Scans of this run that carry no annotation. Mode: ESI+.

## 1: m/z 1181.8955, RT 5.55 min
LARGE (> 50 %): m/z 120.0799 / 187.1439 / 730.9534 / 1151.6953
MEDIUM (15–50 %): m/z 86.0966 / 136.0759 / 169.1322 / 183.1486 / 197.1264 / 211.1452 / 215.1392 / 226.1186 / 231.1694 / 258.1065 / 296.1598 / 310.2152 / 367.2353 / 395.2280 / 421.1711 / 441.3094 / 526.2701 / 615.8759 / 673.3401 / 731.4581 / 731.9534 / 854.9574 / 1013.8668 / 1014.2030 / 1014.5323 / 1014.8671 / 1094.6713 / 1095.6741 / 1145.6123 / 1145.9479 / 1146.2769 / 1152.6937

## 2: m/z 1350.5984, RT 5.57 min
LARGE (> 50 %): m/z 441.3084 / 730.9533 / 731.4545 / 1014.1994 / 1014.5392 / 1151.6976
MEDIUM (15–50 %): m/z 86.0966 / 136.0760 / 169.1326 / 187.1432 / 197.1274 / 211.1429 / 215.1369 / 231.1718 / 310.2103 / 354.2126 / 395.2279 / 526.2723 / 615.8712 / 672.4114 / 673.3393 / 731.9557 / 943.8238 / 944.1545 / 944.4891 / 944.8267 / 1013.8671 / 1014.8682 / 1015.2033 / 1094.6721 / 1095.6755 / 1152.6984 / 1153.6985 / 1238.3097 / 1238.6519 / 1238.9849

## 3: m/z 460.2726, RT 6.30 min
LARGE (> 50 %): m/z 119.0851 / 135.0795
SMALL (≤ 15 %): m/z 107.0847 / 117.0519 / 120.0886 / 129.0553

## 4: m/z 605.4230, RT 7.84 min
LARGE (> 50 %): m/z 605.4239

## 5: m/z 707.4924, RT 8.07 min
LARGE (> 50 %): m/z 707.4924
SMALL (≤ 15 %): m/z 184.0740 / 247.2047

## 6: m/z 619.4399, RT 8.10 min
LARGE (> 50 %): m/z 540.0064 / 619.4406
MEDIUM (15–50 %): m/z 393.9689 / 455.9874 / 475.9963 / 477.9890 / 558.0176
SMALL (≤ 15 %): m/z 331.9558 / 351.9609 / 413.9760 / 415.9716 / 457.9844 / 478.9894 / 541.0104

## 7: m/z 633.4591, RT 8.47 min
LARGE (> 50 %): m/z 633.4568

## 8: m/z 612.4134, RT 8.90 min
LARGE (> 50 %): m/z 612.4139
SMALL (≤ 15 %): m/z 117.0897

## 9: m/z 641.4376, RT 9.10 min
LARGE (> 50 %): m/z 641.4360 / 641.9369

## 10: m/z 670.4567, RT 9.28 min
LARGE (> 50 %): m/z 670.4536
SMALL (≤ 15 %): m/z 667.4034 / 668.4054

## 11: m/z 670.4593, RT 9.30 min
LARGE (> 50 %): m/z 670.4589
SMALL (≤ 15 %): m/z 171.0132 / 667.3995 / 668.4006

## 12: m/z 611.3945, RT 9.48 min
LARGE (> 50 %): m/z 611.3870
SMALL (≤ 15 %): m/z 87.0417 / 341.1960

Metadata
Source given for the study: food metagenome
MS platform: maXis
Study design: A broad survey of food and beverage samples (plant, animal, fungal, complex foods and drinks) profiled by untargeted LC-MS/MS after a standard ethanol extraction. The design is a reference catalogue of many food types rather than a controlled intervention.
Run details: setting: solid material, frozen; material: Cheese_cow_soft_not_bloomy; method: C18 reverse phase UHPLC, ESI positive, Bruker maXis impact HD; extract: ethanol-water (19:1)
Study: GFOP - Food - Beverage - Data set 1
Tags: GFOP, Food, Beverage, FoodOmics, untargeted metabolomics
